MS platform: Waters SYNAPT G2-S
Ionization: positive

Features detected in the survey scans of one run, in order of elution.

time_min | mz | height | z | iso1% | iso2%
6.41 | 533.237 | 1.9e3 | - | - | -
6.41 | 249.147 | 1.5e3 | - | - | -
6.41 | 333.168 | 1.4e3 | - | - | -
6.47 | 172.976 | 2.9e3 | - | - | -
6.47 | 247.169 | 2.9e3 | - | - | -
6.47 | 353.193 | 2.9e3 | - | - | -
6.47 | 201.164 | 2.8e3 | - | - | -
6.47 | 219.138 | 2.7e3 | - | - | -
6.47 | 393.224 | 2.5e3 | - | - | -
6.47 | 427.193 | 2.4e3 | - | - | -
6.47 | 221.154 | 2.4e3 | - | - | -
6.47 | 229.158 | 2.2e3 | - | - | -
6.47 | 463.232 | 2.2e3 | - | - | -
6.47 | 163.112 | 2.1e3 | - | - | -
6.47 | 323.183 | 2.1e3 | - | - | -
6.47 | 130.050 | 2.1e3 | - | - | -
6.47 | 351.215 | 1.8e3 | - | - | -
6.47 | 449.177 | 1.8e3 | - | - | -
6.47 | 232.996 | 1.7e3 | - | - | -
6.47 | 425.179 | 1.6e3 | - | - | -
6.47 | 377.194 | 1.4e3 | - | - | -
6.47 | 275.200 | 1.3e3 | - | - | -
6.47 | 241.195 | 1.3e3 | - | - | -
6.47 | 123.081 | 1.3e3 | - | - | -
6.47 | 395.241 | 1.3e3 | - | - | -
6.47 | 367.208 | 1.3e3 | - | - | -
6.47 | 497.198 | 1.2e3 | - | - | -
6.47 | 407.205 | 1.2e3 | - | - | -
6.47 | 273.184 | 1.1e3 | - | - | -
6.47 | 177.164 | 9.5e2 | - | - | -
6.47 | 257.190 | 8.5e2 | - | - | -
6.55 | 237.185 | 2.6e3 | - | - | -
6.55 | 263.163 | 2.4e3 | - | - | -
6.55 | 245.152 | 2.2e3 | - | - | -
6.55 | 261.147 | 2.1e3 | - | - | -
6.55 | 289.215 | 1.9e3 | - | - | -
6.55 | 315.195 | 1.7e3 | - | - | -
6.55 | 333.206 | 1.6e3 | - | - | -
6.55 | 233.154 | 1.6e3 | - | - | -
6.55 | 339.178 | 1.6e3 | - | - | -
6.55 | 265.142 | 1.6e3 | - | - | -
6.55 | 361.199 | 1.3e3 | - | - | -
6.55 | 251.163 | 1.1e3 | - | - | -
6.61 | 175.148 | 1.7e3 | - | - | -
6.61 | 259.168 | 9.1e2 | - | - | -
6.69 | 539.282 | 2.1e3 | - | - | -
6.69 | 319.152 | 1.9e3 | - | - | -
6.69 | 373.198 | 1.6e3 | - | - | -
6.69 | 307.189 | 1.6e3 | - | - | -
6.69 | 261.185 | 9.7e2 | - | - | -
6.69 | 439.228 | 9.6e2 | - | - | -
6.75 | 173.133 | 2.6e3 | - | - | -
6.75 | 521.196 | 2.1e3 | - | - | -
6.75 | 287.237 | 2.0e3 | - | - | -
6.75 | 395.204 | 1.9e3 | - | - | -
6.75 | 363.178 | 1.9e3 | - | - | -
6.75 | 277.178 | 1.3e3 | - | - | -
6.75 | 319.227 | 1.2e3 | - | - | -
6.75 | 303.196 | 9.7e2 | - | - | -
6.75 | 551.244 | 9.5e2 | - | - | -
6.75 | 359.183 | 8.8e2 | - | - | -
6.75 | 337.198 | 7.5e2 | - | - | -
6.83 | 195.138 | 3.0e3 | - | - | -
6.83 | 291.157 | 2.9e3 | - | - | -
6.83 | 515.223 | 2.7e3 | - | - | -
6.83 | 509.235 | 2.6e3 | - | - | -
6.83 | 269.226 | 2.5e3 | - | - | -
6.83 | 503.260 | 2.4e3 | - | - | -
6.83 | 144.991 | 2.4e3 | - | - | -
6.83 | 309.204 | 1.9e3 | - | - | -
6.83 | 427.232 | 1.7e3 | - | - | -
6.83 | 469.202 | 1.5e3 | - | - | -
6.83 | 319.189 | 1.4e3 | - | - | -
6.83 | 191.143 | 1.3e3 | - | - | -
6.83 | 419.239 | 1.2e3 | - | - | -
6.83 | 287.163 | 1.0e3 | - | - | -
6.83 | 307.153 | 8.8e2 | - | - | -
6.89 | 365.194 | 2.6e3 | - | - | -
6.89 | 455.224 | 2.5e3 | - | - | -
6.89 | 417.224 | 1.1e3 | - | - | -
6.89 | 481.240 | 1.1e3 | - | - | -
6.89 | 534.238 | 8.5e2 | - | - | -
6.89 | 371.257 | 8.0e2 | - | - | -
6.95 | 339.268 | 2.9e3 | - | - | -
6.95 | 409.220 | 2.9e3 | - | - | -
6.95 | 519.255 | 2.3e3 | - | - | -
6.95 | 347.184 | 1.8e3 | - | - | -
6.95 | 335.220 | 1.4e3 | - | - | -
6.95 | 541.297 | 1.0e3 | - | - | -
6.95 | 243.210 | 1.0e3 | - | - | -
6.95 | 389.193 | 9.1e2 | - | - | -
7.04 | 213.163 | 2.6e3 | - | - | -
7.04 | 215.180 | 2.3e3 | - | - | -
7.04 | 493.240 | 1.1e3 | - | - | -
7.04 | 523.249 | 1.1e3 | - | - | -
7.04 | 229.195 | 1.0e3 | - | - | -
7.04 | 235.133 | 9.7e2 | - | - | -
7.04 | 457.240 | 7.8e2 | - | - | -
7.09 | 379.245 | 1.8e3 | - | - | -
7.09 | 435.235 | 1.6e3 | - | - | -
7.09 | 377.229 | 1.3e3 | - | - | -
7.09 | 537.269 | 1.2e3 | - | - | -
7.09 | 495.219 | 1.0e3 | - | - | -
7.09 | 271.242 | 1.0e3 | - | - | -
7.09 | 501.245 | 9.7e2 | - | - | -
7.09 | 465.282 | 9.4e2 | - | - | -
7.09 | 217.195 | 7.3e2 | - | - | -
7.09 | 563.280 | 5.8e2 | - | - | -
7.18 | 455.261 | 2.9e3 | - | - | -
7.18 | 467.224 | 2.0e3 | - | - | -
7.18 | 337.235 | 1.7e3 | - | - | -
7.18 | 267.194 | 1.5e3 | - | - | -
7.18 | 125.987 | 7.4e2 | - | - | -
7.23 | 339.176 | 2.0e3 | - | - | -
7.23 | 523.288 | 1.5e3 | - | - | -
7.23 | 491.261 | 1.0e3 | - | - | -
7.23 | 289.252 | 6.3e2 | - | - | -
7.31 | 495.255 | 2.3e3 | - | - | -
7.31 | 469.240 | 1.8e3 | 1 | 32 | -
7.31 | 635.377 | 1.2e3 | - | - | -
7.31 | 485.270 | 8.5e2 | - | - | -
7.31 | 527.260 | 3.5e2 | - | - | -
7.37 | 465.209 | 3.0e3 | - | - | -
7.37 | 395.167 | 2.3e3 | - | - | -
7.37 | 559.248 | 2.3e3 | - | - | -
7.37 | 481.279 | 1.2e3 | - | - | -
7.37 | 464.283 | 1.2e3 | - | - | -
7.37 | 282.221 | 5.3e2 | - | - | -
7.37 | 351.177 | 4.8e2 | - | - | -
7.37 | 505.263 | 2.9e2 | - | - | -
7.37 | 110.009 | 2.4e2 | - | - | -
7.43 | 419.203 | 2.9e3 | - | - | -
7.43 | 203.180 | 1.8e3 | - | - | -
7.43 | 507.255 | 1.4e3 | - | - | -
7.43 | 505.275 | 9.6e2 | - | - | -
7.43 | 245.226 | 6.8e2 | - | - | -
7.43 | 351.252 | 5.3e2 | - | - | -
7.43 | 175.111 | 4.2e2 | - | - | -
7.43 | 149.097 | 3.3e2 | - | - | -
7.51 | 537.302 | 3.1e3 | - | - | -
7.51 | 497.267 | 9.8e2 | - | - | -
7.51 | 405.225 | 9.6e2 | - | - | -
7.51 | 251.125 | 4.5e2 | - | - | -
7.51 | 314.233 | 2.6e2 | - | - | -
7.57 | 449.250 | 2.9e3 | - | - | -
7.57 | 263.236 | 8.5e2 | - | - | -
7.57 | 339.251 | 7.0e2 | - | - | -
7.57 | 228.269 | 6.8e2 | - | - | -
7.57 | 495.290 | 5.5e2 | - | - | -
7.57 | 236.170 | 4.6e2 | - | - | -
7.65 | 535.287 | 4.6e2 | - | - | -
7.65 | 483.292 | 2.9e2 | - | - | -
7.70 | 367.208 | 3.1e3 | - | - | -
7.70 | 350.254 | 2.8e3 | - | - | -
7.70 | 288.922 | 3.4e2 | - | - | -
7.70 | 497.306 | 2.6e2 | - | - | -
7.78 | 443.204 | 1.2e3 | - | - | -
7.78 | 293.172 | 1.1e3 | - | - | -
7.78 | 329.228 | 8.3e2 | - | - | -
7.78 | 331.209 | 5.3e2 | - | - | -
7.78 | 165.992 | 4.8e2 | - | - | -
7.78 | 112.967 | 3.8e2 | - | - | -
7.78 | 104.071 | 1.9e2 | - | - | -
7.84 | 139.988 | 2.7e3 | 1 | 11 | -
7.84 | 100.957 | 1.6e3 | - | - | -
7.84 | 117.960 | 6.0e2 | - | - | -
7.84 | 221.117 | 3.5e2 | - | - | -
7.84 | 182.962 | 1.9e2 | - | - | -
7.90 | 285.204 | 2.1e3 | - | - | -
7.90 | 259.167 | 6.6e2 | - | - | -
7.90 | 357.207 | 3.3e2 | - | - | -
7.98 | 337.235 | 2.0e3 | - | - | -
7.98 | 161.134 | 1.7e3 | - | - | -
7.98 | 186.186 | 1.1e3 | - | - | -
7.98 | 293.209 | 8.7e2 | - | - | -
7.98 | 457.219 | 3.5e2 | - | - | -
7.98 | 435.237 | 2.1e2 | - | - | -
7.98 | 108.068 | 1.9e2 | - | - | -
8.03 | 149.061 | 5.6e2 | - | - | -
8.03 | 303.192 | 5.1e2 | - | - | -
8.03 | 325.198 | 4.9e2 | - | - | -
8.03 | 245.151 | 4.4e2 | - | - | -
8.03 | 116.972 | 2.7e2 | - | - | -
8.11 | 351.214 | 1.0e3 | - | - | -
8.11 | 275.162 | 7.4e2 | - | - | -
8.11 | 283.189 | 6.9e2 | - | - | -
8.11 | 367.246 | 5.5e2 | - | - | -
8.11 | 268.300 | 3.8e2 | - | - | -
8.11 | 195.087 | 3.2e2 | - | - | -
8.11 | 309.201 | 2.8e2 | - | - | -
8.11 | 114.092 | 1.9e2 | - | - | -
8.11 | 302.077 | 1.8e2 | - | - | -
8.11 | 152.022 | 1.8e2 | - | - | -
8.17 | 241.178 | 1.6e3 | - | - | -
8.17 | 245.099 | 3.5e2 | - | - | -
8.17 | 466.297 | 3.5e2 | - | - | -
8.17 | 102.955 | 3.4e2 | - | - | -
8.17 | 251.163 | 3.3e2 | - | - | -
8.17 | 339.159 | 3.0e2 | - | - | -
8.17 | 441.294 | 3.0e2 | - | - | -
8.17 | 295.226 | 2.4e2 | - | - | -
8.25 | 286.310 | 2.8e3 | - | - | -
8.25 | 141.984 | 1.1e3 | - | - | -
8.25 | 166.083 | 2.7e2 | - | - | -
8.25 | 225.111 | 1.8e2 | - | - | -
8.31 | 115.964 | 1.4e3 | - | - | -
8.31 | 329.208 | 1.3e3 | - | - | -
8.31 | 321.203 | 8.6e2 | - | - | -
8.31 | 385.181 | 5.0e2 | - | - | -
8.31 | 259.094 | 2.9e2 | - | - | -
8.31 | 337.321 | 2.5e2 | - | - | -
8.31 | 249.110 | 2.4e2 | - | - | -
8.36 | 194.118 | 9.3e2 | - | - | -
8.36 | 282.218 | 5.8e2 | - | - | -
8.36 | 126.961 | 5.3e2 | - | - | -
8.36 | 230.144 | 3.5e2 | - | - | -
8.36 | 291.194 | 3.5e2 | - | - | -
8.36 | 219.175 | 3.0e2 | - | - | -
8.36 | 132.056 | 2.8e2 | - | - | -
8.44 | 287.199 | 1.6e3 | - | - | -
8.44 | 249.183 | 1.4e3 | - | - | -
8.44 | 124.965 | 1.1e3 | - | - | -
8.44 | 365.230 | 5.2e2 | - | - | -
8.44 | 143.960 | 3.0e2 | - | - | -
8.44 | 158.096 | 2.7e2 | - | - | -
8.44 | 383.311 | 2.5e2 | - | - | -
8.44 | 165.114 | 2.3e2 | - | - | -
8.44 | 145.105 | 2.0e2 | - | - | -
8.44 | 278.903 | 1.5e2 | - | - | -
8.50 | 293.209 | 7.6e2 | - | - | -
8.50 | 267.157 | 6.3e2 | - | - | -
8.58 | 381.109 | 1.6e3 | - | - | -
8.58 | 383.307 | 5.4e2 | - | - | -
8.58 | 311.126 | 3.4e2 | - | - | -
8.64 | 395.240 | 1.1e3 | - | - | -
8.64 | 357.262 | 8.1e2 | - | - | -
8.64 | 163.076 | 5.5e2 | - | - | -
8.64 | 100.510 | 4.7e2 | - | - | -
8.72 | 507.293 | 2.6e3 | - | - | -
8.72 | 279.193 | 2.4e3 | - | - | -
8.72 | 379.245 | 7.8e2 | - | - | -
8.72 | 361.236 | 6.3e2 | - | - | -
8.72 | 508.386 | 5.5e2 | - | - | -
8.72 | 181.072 | 4.0e2 | - | - | -
8.77 | 149.024 | 3.0e3 | - | - | -
8.77 | 277.214 | 2.0e3 | - | - | -
8.77 | 669.384 | 1.3e3 | - | - | -
8.77 | 728.431 | 1.1e3 | - | - | -
8.77 | 319.224 | 5.2e2 | - | - | -
8.77 | 201.110 | 2.0e2 | - | - | -
8.83 | 529.315 | 1.8e3 | - | - | -
8.83 | 526.841 | 7.6e2 | - | - | -
8.83 | 156.042 | 5.8e2 | - | - | -
8.83 | 349.233 | 4.8e2 | - | - | -
8.83 | 353.231 | 2.7e2 | - | - | -
8.91 | 485.287 | 2.2e3 | - | - | -
8.91 | 482.812 | 1.3e3 | - | - | -
8.91 | 507.802 | 4.9e2 | - | - | -
8.91 | 187.095 | 3.4e2 | - | - | -
8.91 | 174.090 | 3.1e2 | - | - | -
8.97 | 772.488 | 2.7e3 | - | - | -
8.97 | 327.251 | 2.5e3 | - | - | -
8.97 | 550.431 | 1.5e3 | 1 | 45 | -
8.97 | 321.239 | 8.1e2 | - | - | -
8.97 | 343.220 | 5.6e2 | - | - | -
8.97 | 309.207 | 3.9e2 | - | - | -
8.97 | 431.279 | 3.3e2 | - | - | -
8.97 | 497.324 | 2.2e2 | - | - | -
9.05 | 291.230 | 1.3e3 | - | - | -
9.05 | 227.126 | 3.4e2 | - | - | -
9.05 | 235.206 | 3.0e2 | - | - | -
9.05 | 536.164 | 2.7e2 | - | - | -
9.05 | 664.467 | 2.6e2 | - | - | -
9.11 | 363.250 | 2.8e3 | - | - | -
9.11 | 619.437 | 9.0e2 | - | - | -
9.11 | 575.411 | 8.3e2 | - | - | -
9.11 | 249.146 | 4.7e2 | - | - | -
9.11 | 427.208 | 4.1e2 | - | - | -
9.11 | 182.895 | 2.9e2 | - | - | -
9.11 | 244.844 | 2.4e2 | - | - | -
9.19 | 315.230 | 1.4e3 | - | - | -
9.19 | 376.318 | 1.1e3 | - | - | -
9.19 | 242.848 | 6.4e2 | - | - | -
9.19 | 307.186 | 5.9e2 | - | - | -
9.19 | 325.234 | 3.9e2 | - | - | -
9.24 | 305.245 | 1.4e3 | - | - | -
9.24 | 395.240 | 9.1e2 | - | - | -
9.24 | 307.224 | 8.4e2 | - | - | -
9.24 | 332.331 | 7.0e2 | - | - | -
9.24 | 282.220 | 6.4e2 | - | - | -
9.24 | 317.208 | 4.5e2 | - | - | -
9.24 | 429.312 | 4.4e2 | - | - | -
9.24 | 295.188 | 3.9e2 | - | - | -
9.24 | 207.099 | 3.8e2 | - | - | -
9.24 | 263.163 | 3.6e2 | - | - | -
9.24 | 289.177 | 3.2e2 | - | - | -
9.24 | 561.360 | 3.0e2 | - | - | -
9.30 | 443.333 | 1.7e3 | 1 | 25 | -
9.30 | 517.369 | 1.5e3 | - | - | -
9.30 | 374.302 | 1.2e3 | - | - | -
9.30 | 187.127 | 1.0e3 | - | - | -
9.30 | 151.097 | 9.5e2 | - | - | -
9.30 | 589.424 | 8.6e2 | - | - | -
9.30 | 236.167 | 7.5e2 | - | - | -
9.30 | 273.094 | 5.6e2 | - | - | -
9.30 | 185.889 | 4.4e2 | - | - | -
9.30 | 164.930 | 4.2e2 | - | - | -
9.30 | 152.023 | 4.0e2 | - | - | -
9.30 | 261.146 | 3.7e2 | - | - | -
9.30 | 622.469 | 3.6e2 | - | - | -
9.30 | 592.812 | 3.4e2 | - | - | -
9.30 | 291.157 | 3.3e2 | - | - | -
9.30 | 309.166 | 2.1e2 | - | - | -
9.30 | 327.178 | 1.8e2 | - | - | -
9.38 | 399.308 | 2.5e3 | 1 | 19 | -
9.38 | 301.075 | 1.3e3 | - | - | -
9.38 | 200.863 | 1.0e3 | - | - | -
9.38 | 224.029 | 6.7e2 | - | - | -
9.38 | 320.864 | 6.4e2 | - | - | -
9.38 | 329.244 | 4.9e2 | - | - | -
9.38 | 274.172 | 3.9e2 | - | - | -
9.38 | 258.279 | 3.8e2 | - | - | -
9.38 | 177.113 | 3.7e2 | - | - | -
9.38 | 388.851 | 3.3e2 | - | - | -
9.38 | 141.067 | 3.1e2 | - | - | -
9.38 | 838.835 | 3.1e2 | - | - | -
9.38 | 153.067 | 3.1e2 | - | - | -
9.38 | 329.230 | 3.0e2 | - | - | -
9.38 | 304.299 | 2.9e2 | - | - | -
9.38 | 249.110 | 2.8e2 | - | - | -
9.38 | 284.331 | 2.5e2 | - | - | -
9.44 | 144.102 | 2.0e3 | - | - | -
9.44 | 207.110 | 9.0e2 | - | - | -
9.44 | 331.209 | 9.0e2 | - | - | -
9.44 | 220.113 | 8.6e2 | - | - | -
9.44 | 691.499 | 8.5e2 | - | - | -
9.44 | 128.954 | 5.5e2 | - | - | -
9.44 | 125.108 | 4.0e2 | - | - | -
9.44 | 391.280 | 3.6e2 | - | - | -
9.44 | 149.082 | 3.6e2 | - | - | -
9.44 | 262.112 | 3.5e2 | - | - | -
9.44 | 150.128 | 3.4e2 | - | - | -
9.44 | 368.871 | 3.3e2 | - | - | -
9.44 | 338.108 | 3.2e2 | - | - | -
9.44 | 225.111 | 3.0e2 | - | - | -
9.44 | 221.076 | 2.9e2 | - | - | -
9.44 | 134.097 | 2.9e2 | - | - | -
9.44 | 514.876 | 2.8e2 | - | - | -
9.44 | 531.390 | 2.6e2 | - | - | -
9.44 | 277.143 | 1.8e2 | - | - | -
9.52 | 256.263 | 2.3e3 | - | - | -
9.52 | 327.229 | 2.0e3 | - | - | -
9.52 | 171.149 | 2.0e3 | 1 | 18 | -
9.52 | 114.067 | 1.5e3 | - | - | -
9.52 | 383.276 | 1.5e3 | - | - | -
9.52 | 373.234 | 1.5e3 | - | - | -
9.52 | 261.110 | 1.5e3 | 1 | 15 | -
9.52 | 257.136 | 1.3e3 | 1 | 16 | -
9.52 | 166.084 | 1.2e3 | - | - | -
9.52 | 174.082 | 1.1e3 | - | - | -
9.52 | 199.181 | 1.0e3 | - | - | -
9.52 | 230.143 | 1.0e3 | - | - | -
9.52 | 245.100 | 9.6e2 | - | - | -
9.52 | 230.248 | 8.2e2 | - | - | -
9.52 | 301.162 | 8.2e2 | - | - | -
9.52 | 319.260 | 8.0e2 | - | - | -
9.52 | 339.249 | 7.0e2 | - | - | -
9.52 | 317.120 | 6.9e2 | - | - | -
9.52 | 187.094 | 6.7e2 | - | - | -
9.52 | 136.049 | 6.5e2 | - | - | -
9.52 | 157.084 | 6.3e2 | - | - | -
9.52 | 350.255 | 5.6e2 | - | - | -
9.52 | 375.215 | 5.4e2 | - | - | -
9.52 | 255.120 | 5.0e2 | - | - | -
9.52 | 138.055 | 4.9e2 | - | - | -
9.52 | 226.160 | 4.7e2 | - | - | -
9.52 | 315.186 | 4.4e2 | - | - | -
9.52 | 361.244 | 4.0e2 | - | - | -
9.52 | 153.103 | 3.6e2 | - | - | -
9.52 | 174.938 | 3.6e2 | - | - | -
9.52 | 103.076 | 3.4e2 | - | - | -
9.52 | 218.918 | 3.3e2 | - | - | -
9.52 | 692.830 | 3.3e2 | - | - | -
9.52 | 329.194 | 3.3e2 | - | - | -
9.52 | 165.102 | 3.2e2 | - | - | -
9.52 | 175.085 | 3.0e2 | - | - | -
9.52 | 310.834 | 2.8e2 | - | - | -
9.52 | 336.838 | 2.7e2 | - | - | -
9.52 | 217.082 | 2.4e2 | - | - | -
9.52 | 359.201 | 2.4e2 | - | - | -
9.52 | 770.845 | 2.4e2 | - | - | -
9.52 | 204.125 | 2.2e2 | - | - | -
9.58 | 184.889 | 3.0e3 | - | - | -
9.58 | 273.167 | 2.6e3 | - | - | -
9.58 | 487.359 | 2.3e3 | - | - | -
9.58 | 243.121 | 9.8e2 | - | - | -
9.58 | 213.146 | 9.5e2 | - | - | -
9.58 | 352.897 | 8.4e2 | - | - | -
9.58 | 185.115 | 8.0e2 | - | - | -
9.58 | 241.177 | 4.5e2 | - | - | -
